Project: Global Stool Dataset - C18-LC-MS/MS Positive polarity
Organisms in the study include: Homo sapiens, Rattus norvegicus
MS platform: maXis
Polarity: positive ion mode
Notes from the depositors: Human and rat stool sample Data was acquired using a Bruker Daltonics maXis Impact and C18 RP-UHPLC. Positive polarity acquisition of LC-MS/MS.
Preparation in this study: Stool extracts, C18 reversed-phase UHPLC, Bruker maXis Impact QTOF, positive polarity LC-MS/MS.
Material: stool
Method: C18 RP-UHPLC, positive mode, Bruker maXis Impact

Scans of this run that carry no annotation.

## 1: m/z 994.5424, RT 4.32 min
768.3752 100
769.3769 46
994.5422 22
671.3229 19
770.3796 14
672.3250 5
574.2680 4
508.2351 4
195.1116 4
227.1753 3
637.2794 3
324.2257 3

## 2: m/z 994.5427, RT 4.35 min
768.3748 100
769.3767 50
671.3221 17
994.5407 17
770.3784 11
672.3229 9
574.2694 5
227.1727 5
508.2395 5

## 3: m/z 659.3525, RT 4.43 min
229.1523 100
228.0953 47
226.1532 36
157.0586 30
246.1059 26
175.0691 26
333.1384 18
230.1557 16
159.0742 15
147.0749 15
268.1255 13
472.2864 12
315.1269 11
313.1836 11
129.1009 9
376.2202 9
610.3510 9
511.2832 9

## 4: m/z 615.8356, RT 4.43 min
229.1526 100
159.0747 42
226.1530 33
131.0801 28
230.1543 17
268.1257 15
472.2863 13
493.2861 12
185.0907 11
120.0794 10
246.1070 10
286.1362 9
129.1008 9
171.1101 9
376.2188 9
511.2821 8
157.0946 8
181.0956 7

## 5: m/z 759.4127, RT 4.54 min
173.1269 100
229.1539 71
343.1608 42
201.1227 36
180.1030 27
226.1542 22
230.1575 20
333.1427 19
303.1672 19
120.0795 18
228.1348 17
231.1638 15
228.1011 15
204.0852 15
313.1905 14
511.2011 14
129.1015 14
286.1368 14

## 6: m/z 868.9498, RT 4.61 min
247.1429 100
360.2279 49
615.3021 41
219.1478 33
615.8058 25
120.0804 21
248.1460 18
361.2264 14
507.2933 14
261.1571 12
616.3082 11
394.2068 10
233.1642 8
332.1418 8
463.2495 8
526.2117 7
479.2993 7
229.1541 7

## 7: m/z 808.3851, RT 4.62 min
279.1328 100
530.2610 70
360.1532 65
169.0969 61
431.1890 55
268.1647 51
229.1543 35
432.1954 28
263.1004 24
531.2634 24
378.1992 24
546.2950 22
547.2896 21
235.1056 19
217.1010 18
141.0997 18
180.1023 16
332.1388 16

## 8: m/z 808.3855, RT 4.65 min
279.1334 100
431.1934 81
169.0954 80
268.1659 60
530.2592 54
360.1524 46
346.1128 31
240.1676 31
229.1554 29
235.1061 26
472.3427 25
383.1888 22
263.1020 22
303.1634 21
129.1041 20
343.1655 19
342.1423 19
531.2674 19

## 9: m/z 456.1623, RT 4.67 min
180.1015 100
303.1699 16
124.0751 13
181.1048 13
210.0583 12
304.1716 5
211.0609 4
343.1591 4
290.1044 4
120.0812 3

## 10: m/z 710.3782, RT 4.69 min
247.1435 100
219.1474 49
457.2346 38
360.2268 29
120.0797 23
457.7329 16
261.1606 15
248.1473 14
220.1517 14
233.1628 11
361.2293 11
526.2167 9
408.7061 9
217.1327 7
557.2209 7
429.1580 7
373.1333 7
507.2962 7

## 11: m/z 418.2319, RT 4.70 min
294.1562 100
180.1009 56
193.0968 47
249.1580 43
293.1487 34
418.2323 23
295.1588 17
205.0951 17
166.0861 15
250.1630 13
303.1686 11
247.1420 10
232.1313 9
220.1317 9
124.0752 9
207.1108 7
194.0981 7
175.0844 7

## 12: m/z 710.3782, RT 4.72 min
247.1425 100
219.1485 61
360.2273 32
120.0803 29
457.2321 21
408.7129 15
457.7339 13
233.1642 12
248.1461 12
261.1581 11
201.1211 10
588.2663 10
344.1939 10
245.0781 10
217.1323 10
241.0831 10
245.1310 9
343.1624 9

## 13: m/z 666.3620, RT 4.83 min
243.1698 100
228.0983 54
226.1549 44
343.1606 43
136.0745 41
180.1015 32
175.0691 26
159.0763 24
641.3312 23
129.1008 22
166.0851 22
305.1398 21
202.1158 21
157.0620 21
313.1520 20
201.1214 20
349.1358 20
299.1397 20

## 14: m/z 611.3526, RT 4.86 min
180.1012 100
274.1422 91
343.1638 80
344.1671 71
238.1807 56
303.1686 56
207.1053 56
168.0659 51
486.2260 48
120.0795 46
129.1007 46
464.2082 46
156.0765 46
488.2106 44
229.1519 44
442.1603 40
194.0814 39
216.1593 38

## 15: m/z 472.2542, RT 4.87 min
347.1707 100
182.0910 52
180.1006 23
168.0768 23
348.1735 17
345.1726 17
331.1272 15
472.2504 15
301.1609 12
344.1693 11
166.0857 9
329.1565 8
136.0833 7
183.0963 7
157.1347 5
170.0916 5
181.1020 5
169.0785 5

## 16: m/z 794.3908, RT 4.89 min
217.0802 100
330.1649 73
376.1852 38
189.0868 30
447.2188 25
334.1385 25
120.0804 22
465.2284 21
233.1651 20
592.2624 20
663.2946 19
203.1383 18
477.2289 16
218.0837 15
301.1545 14
331.1669 14
312.1517 13
303.1344 13

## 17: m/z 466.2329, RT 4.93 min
344.1724 100
285.1587 23
345.1748 21
343.1645 14
466.2325 6
271.1423 6
286.1622 5
212.1295 4
346.1779 4
156.0757 3
110.0712 3

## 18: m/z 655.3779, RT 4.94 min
133.0855 100
180.0996 98
120.0804 74
177.1126 65
129.1013 65
303.1716 50
309.1846 46
155.0688 42
359.1541 40
162.0789 39
299.1337 38
361.1518 38
343.1656 38
167.0717 37
335.1426 36
136.0735 35
289.1544 35
174.0917 33

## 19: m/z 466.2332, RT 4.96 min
344.1728 100
285.1590 24
345.1753 18
343.1646 17
271.1432 4
286.1620 3

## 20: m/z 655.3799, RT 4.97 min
341.1461 100
180.1001 29
343.1630 19
217.0742 18
303.1311 17
301.1522 16
359.1609 15
166.0858 14
215.1396 12
133.0872 12
339.1300 11
299.1414 10
257.1249 10
136.0761 10
466.2430 9
393.0788 9
273.2188 9
229.1578 9

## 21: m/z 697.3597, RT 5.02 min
217.1378 100
279.1693 64
245.1305 56
401.1851 50
207.1116 46
133.0854 40
304.1278 40
120.0807 36
235.1062 30
697.3636 28
180.0991 27
314.1534 26
322.1373 25
218.1409 23
166.0853 21
366.1964 20
548.2534 19
332.1634 18

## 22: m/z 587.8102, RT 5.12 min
215.1384 100
342.1802 51
229.1545 38
201.1209 34
343.1707 28
217.1350 27
245.1272 21
129.1016 20
180.1018 18
358.2093 17
301.1519 16
241.1340 16
216.1400 15
464.1823 14
489.2494 14
166.0856 13
161.1334 12
345.1405 12

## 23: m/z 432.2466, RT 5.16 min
308.1705 100
193.0969 65
180.1005 53
263.1742 36
301.1539 27
307.1647 26
309.1763 18
166.0860 18
432.2471 15
194.0995 14
261.1566 11
264.1810 8
205.0985 7
124.0748 7
290.1618 7
181.1038 7
148.0771 6
138.0899 6

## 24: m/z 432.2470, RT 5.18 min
180.1019 100
193.0970 66
308.1711 65
263.1736 45
301.1527 43
166.0855 31
309.1722 27
307.1664 19
343.1634 19
302.1505 19
432.2454 17
181.1035 14
305.1346 12
285.1202 11
124.0768 11
148.0768 10
164.0726 10
231.1512 10

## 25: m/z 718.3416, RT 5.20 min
472.2074 100
473.2104 30
718.3414 20
594.2633 10
716.3271 10
474.2173 9
120.0793 8
247.1445 7
229.1540 7
596.2838 6
355.1630 6
593.2626 5
595.2704 5
180.1012 5
343.1664 5
166.0854 4
379.1668 4
344.1690 4

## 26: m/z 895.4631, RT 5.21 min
187.1061 100
244.0913 62
229.1495 49
511.2385 37
180.1003 34
209.0883 33
303.1698 32
468.1924 31
422.1996 29
156.0749 28
343.1653 27
215.1434 26
199.0728 26
204.0894 24
357.1659 24
187.1388 24
604.2924 23
226.1170 23

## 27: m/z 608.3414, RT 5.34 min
301.1539 100
180.1013 56
318.1802 43
343.1643 39
306.1803 34
464.2143 33
166.0855 31
344.1715 27
466.2308 25
465.2182 23
468.2463 22
303.1667 19
302.1567 19
467.2362 18
365.1451 14
463.2068 12
589.2983 11
345.1745 9

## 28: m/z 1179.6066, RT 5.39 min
591.3159 100
589.3010 98
590.3040 40
343.1647 30
592.3188 28
344.1675 7
587.2839 6
467.2377 6
593.3204 5
466.2313 3

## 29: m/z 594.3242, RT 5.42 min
343.1661 100
344.1684 68
345.1703 18
592.3190 14
591.3151 13
467.2370 7
466.2305 6
468.2409 4

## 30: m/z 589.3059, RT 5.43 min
343.1691 100
344.1693 92
464.2168 31
465.2231 31
589.3024 29
466.2304 21
467.2388 18
345.1701 13
343.7761 9
587.2853 7
468.2425 4
164.0692 4
